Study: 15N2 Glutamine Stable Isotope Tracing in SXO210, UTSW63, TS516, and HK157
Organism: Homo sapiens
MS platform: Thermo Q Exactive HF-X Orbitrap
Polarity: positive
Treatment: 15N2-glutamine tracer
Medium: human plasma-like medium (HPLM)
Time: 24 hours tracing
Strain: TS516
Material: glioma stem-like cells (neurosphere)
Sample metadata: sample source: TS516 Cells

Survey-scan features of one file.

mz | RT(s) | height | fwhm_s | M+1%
122.081 | 558 | 7.0e6 | 9 | -
253.044 | 564 | 5.1e5 | 13 | 7
231.062 | 565 | 3.8e6 | 13 | 4
269.017 | 565 | 7.3e5 | 16 | -
212.095 | 571 | 1.7e6 | 9 | -
122.081 | 575 | 7.6e6 | 12 | -
315.079 | 575 | 1.3e6 | 9 | 7
88.076 | 575 | 5.8e5 | 23 | -
405.008 | 576 | 1.9e6 | 9 | 7
364.064 | 576 | 8.1e5 | 9 | 8
97.028 | 576 | 4.2e5 | 9 | -
426.990 | 577 | 5.3e5 | 9 | 9
118.086 | 578 | 2.3e6 | 13 | -
122.081 | 580 | 7.7e6 | 12 | -
89.071 | 581 | 1.8e6 | 74 | -
118.086 | 585 | 2.2e6 | 6 | -
122.081 | 588 | 6.6e6 | 7 | -
90.091 | 594 | 5.4e5 | 24 | -
171.149 | 594 | 5.2e5 | 223 | -
613.157 | 598 | 1.5e6 | 9 | 19
635.139 | 598 | 4.2e5 | 9 | 21
118.086 | 602 | 2.4e6 | 19 | -
132.077 | 602 | 2.0e6 | 5 | -
144.927 | 608 | 1.1e6 | 34 | -
122.081 | 609 | 6.4e6 | 5 | -
89.071 | 609 | 1.9e6 | 8 | 3
132.076 | 609 | 5.6e5 | 5 | -
118.086 | 611 | 2.3e6 | 4 | -
128.953 | 615 | 9.9e5 | 47 | -
160.901 | 616 | 5.5e5 | 46 | -
349.061 | 623 | 4.7e5 | 8 | 7
327.079 | 624 | 4.4e6 | 7 | 7
118.086 | 624 | 2.6e6 | 16 | -
305.097 | 624 | 2.1e6 | 9 | 9
148.060 | 624 | 8.1e5 | 9 | 3
84.044 | 624 | 4.4e5 | 8 | 5
122.081 | 625 | 7.9e6 | 11 | -
343.053 | 625 | 4.0e6 | 7 | 7
315.079 | 627 | 6.6e6 | 8 | 6
180.894 | 627 | 6.6e5 | 5 | -
293.097 | 628 | 9.5e6 | 6 | 6
89.071 | 628 | 2.0e6 | 30 | -
212.095 | 628 | 2.0e6 | 97 | -
308.090 | 628 | 1.1e6 | 8 | 9
263.087 | 628 | 9.3e5 | 6 | 9
158.912 | 628 | 7.1e5 | 8 | -
130.050 | 628 | 4.5e5 | 11 | 6
160.060 | 628 | 4.0e5 | 6 | -
142.938 | 629 | 1.2e6 | 7 | -
278.861 | 629 | 5.9e5 | 6 | -
164.920 | 629 | 5.4e5 | 9 | -
262.887 | 629 | 4.4e5 | 6 | -
331.053 | 629 | 3.8e5 | 8 | 10
180.894 | 630 | 5.1e5 | 5 | -
186.034 | 630 | 4.5e5 | 46 | -
144.927 | 634 | 8.6e5 | 6 | -
122.081 | 635 | 7.1e6 | 9 | -
75.055 | 637 | 5.5e5 | 95 | -
128.953 | 638 | 9.1e5 | 13 | -
118.086 | 641 | 2.4e6 | 16 | -
122.081 | 642 | 6.8e6 | 9 | -
144.927 | 644 | 1.3e6 | 123 | -
160.901 | 645 | 5.6e5 | 123 | -
114.091 | 652 | 1.1e6 | 16 | -
131.118 | 654 | 2.6e6 | 18 | 4
118.086 | 654 | 2.5e6 | 15 | -
122.081 | 655 | 7.1e6 | 8 | -
83.060 | 657 | 8.5e5 | 33 | -
132.076 | 658 | 4.8e5 | 6 | -
122.081 | 669 | 7.1e6 | 7 | -
89.071 | 669 | 2.0e6 | 5 | 2
122.081 | 672 | 8.0e6 | 11 | -
118.086 | 672 | 2.6e6 | 11 | -
89.071 | 672 | 2.3e6 | 33 | -
88.076 | 673 | 5.6e5 | 16 | -
203.150 | 677 | 4.3e5 | 19 | -
171.149 | 685 | 4.7e5 | 97 | -
118.086 | 686 | 2.3e6 | 4 | -
122.081 | 690 | 7.5e6 | 15 | -
118.086 | 691 | 2.5e6 | 12 | -
118.086 | 698 | 2.5e6 | 6 | -
405.008 | 699 | 3.7e5 | 11 | 10
122.081 | 702 | 7.9e6 | 14 | -
89.071 | 702 | 2.0e6 | 6 | 2
118.086 | 706 | 2.6e6 | 8 | -
116.070 | 709 | 1.1e6 | 20 | 3
88.076 | 709 | 5.2e5 | 40 | -
118.086 | 710 | 2.4e6 | 8 | -
133.097 | 710 | 1.1e6 | 16 | 3
114.091 | 711 | 4.0e5 | 36 | -
118.086 | 713 | 2.6e6 | 13 | -
118.086 | 717 | 2.4e6 | 5 | -
75.055 | 719 | 3.8e5 | 122 | -
212.095 | 722 | 1.5e6 | 73 | -
118.086 | 725 | 2.6e6 | 13 | -
132.076 | 737 | 8.9e5 | 5 | -
89.071 | 739 | 2.3e6 | 26 | -
128.953 | 743 | 7.6e5 | 144 | -
89.071 | 753 | 2.2e6 | 5 | -
122.081 | 757 | 8.4e6 | 7 | 3
118.086 | 757 | 2.6e6 | 12 | -
122.081 | 759 | 8.6e6 | 6 | 3
162.034 | 760 | 4.0e5 | 55 | -
118.086 | 762 | 2.8e6 | 6 | -
89.071 | 762 | 2.3e6 | 8 | -
144.927 | 762 | 6.5e5 | 13 | -
122.081 | 764 | 9.0e6 | 11 | -
118.086 | 767 | 2.7e6 | 13 | -
212.095 | 769 | 2.2e6 | 120 | 5
89.071 | 769 | 2.2e6 | 9 | 3
104.070 | 769 | 5.4e5 | 248 | 4
250.050 | 769 | 5.1e5 | 58 | -
322.076 | 771 | 1.0e6 | 9 | 9
344.058 | 771 | 9.7e5 | 11 | 10
122.081 | 772 | 6.9e6 | 5 | -
147.113 | 773 | 3.0e6 | 7 | 3
122.081 | 774 | 9.0e6 | 13 | -
130.086 | 775 | 1.3e6 | 18 | 4
84.081 | 775 | 8.2e5 | 18 | -
122.081 | 791 | 9.2e6 | 14 | -
137.070 | 792 | 3.7e5 | 27 | -
122.081 | 793 | 6.8e6 | 5 | -
144.927 | 793 | 6.7e5 | 40 | -
118.086 | 794 | 2.6e6 | 5 | -
122.081 | 798 | 7.4e6 | 5 | -
118.086 | 803 | 2.5e6 | 9 | -
162.034 | 805 | 5.8e5 | 53 | -
89.071 | 807 | 2.4e6 | 25 | 2
83.060 | 807 | 5.8e5 | 75 | -
122.081 | 808 | 8.9e6 | 12 | -
176.122 | 812 | 8.3e5 | 23 | -
175.119 | 815 | 2.3e7 | 26 | -
122.081 | 815 | 8.8e6 | 6 | -
89.071 | 815 | 2.5e6 | 12 | -
186.034 | 822 | 4.3e6 | 90 | -
171.149 | 822 | 4.6e5 | 134 | -
122.081 | 823 | 8.6e6 | 9 | -
118.086 | 823 | 2.7e6 | 8 | -
122.081 | 828 | 8.0e6 | 7 | -
131.081 | 830 | 4.7e5 | 337 | -
88.075 | 834 | 5.1e5 | 45 | -
118.086 | 835 | 2.7e6 | 18 | -
89.071 | 835 | 2.3e6 | 8 | -
144.927 | 837 | 5.4e5 | 27 | -
162.034 | 840 | 6.5e5 | 27 | -
89.071 | 843 | 2.3e6 | 8 | -
374.902 | 847 | 4.1e5 | 147 | -
122.081 | 849 | 9.5e6 | 8 | -
186.034 | 850 | 4.5e6 | 45 | 3
162.034 | 851 | 6.8e5 | 19 | -
462.145 | 852 | 1.1e6 | 289 | -
446.118 | 852 | 4.0e5 | 234 | -
89.071 | 858 | 2.5e6 | 15 | -
118.086 | 859 | 3.0e6 | 21 | -
144.927 | 859 | 5.1e5 | 15 | -
171.149 | 859 | 4.3e5 | 18 | -
204.044 | 862 | 2.6e6 | 119 | -
429.087 | 863 | 5.8e5 | 234 | -
118.086 | 865 | 2.7e6 | 6 | -
162.034 | 865 | 7.3e5 | 12 | 3
222.000 | 865 | 5.3e5 | 127 | -
375.936 | 868 | 3.7e5 | 191 | -
445.118 | 869 | 1.6e6 | 300 | -
89.071 | 870 | 2.2e6 | 5 | -
81.045 | 905 | 6.0e5 | 6 | 4
149.044 | 905 | 4.0e5 | 12 | -
239.094 | 914 | 3.3e6 | 53 | -
149.044 | 914 | 5.1e5 | 12 | -
81.070 | 915 | 1.4e6 | 15 | -
137.132 | 915 | 1.3e6 | 9 | -
122.081 | 920 | 9.1e5 | 14 | -
186.033 | 920 | 7.9e5 | 12 | -
355.069 | 926 | 3.2e6 | 24 | -
221.084 | 927 | 1.8e7 | 24 | 3
295.103 | 927 | 1.1e7 | 22 | 4
371.100 | 927 | 9.1e6 | 30 | 20
222.083 | 927 | 1.8e6 | 24 | 5
81.070 | 927 | 1.6e6 | 14 | 5
281.050 | 927 | 1.4e6 | 14 | -
296.101 | 927 | 1.2e6 | 22 | -
311.133 | 927 | 1.1e6 | 31 | -
114.073 | 927 | 9.9e5 | 15 | -
149.044 | 927 | 8.8e5 | 15 | -
370.120 | 927 | 7.3e5 | 14 | -
328.160 | 927 | 6.4e5 | 31 | 9
209.011 | 927 | 4.8e5 | 23 | -
145.007 | 927 | 4.5e5 | 13 | -
402.179 | 928 | 5.2e6 | 17 | 20
207.032 | 928 | 1.7e6 | 22 | 4
313.112 | 928 | 4.1e5 | 23 | -
225.042 | 929 | 3.1e6 | 22 | 3
139.111 | 929 | 5.5e5 | 30 | 10
149.023 | 929 | 4.4e5 | 10 | 10
369.121 | 930 | 4.2e6 | 16 | -
385.152 | 930 | 3.1e6 | 17 | 19
137.132 | 930 | 1.5e6 | 15 | -
248.058 | 930 | 9.8e5 | 10 | 8
447.115 | 930 | 7.8e5 | 10 | 27
204.044 | 930 | 6.1e5 | 10 | 8
356.068 | 930 | 5.6e5 | 24 | -
119.081 | 930 | 5.3e5 | 25 | -
357.065 | 930 | 4.4e5 | 29 | -
223.063 | 931 | 1.6e6 | 14 | -
219.026 | 931 | 7.2e5 | 9 | -
74.060 | 931 | 6.8e5 | 14 | -
188.091 | 931 | 3.9e5 | 13 | -
464.141 | 933 | 5.7e5 | 13 | -
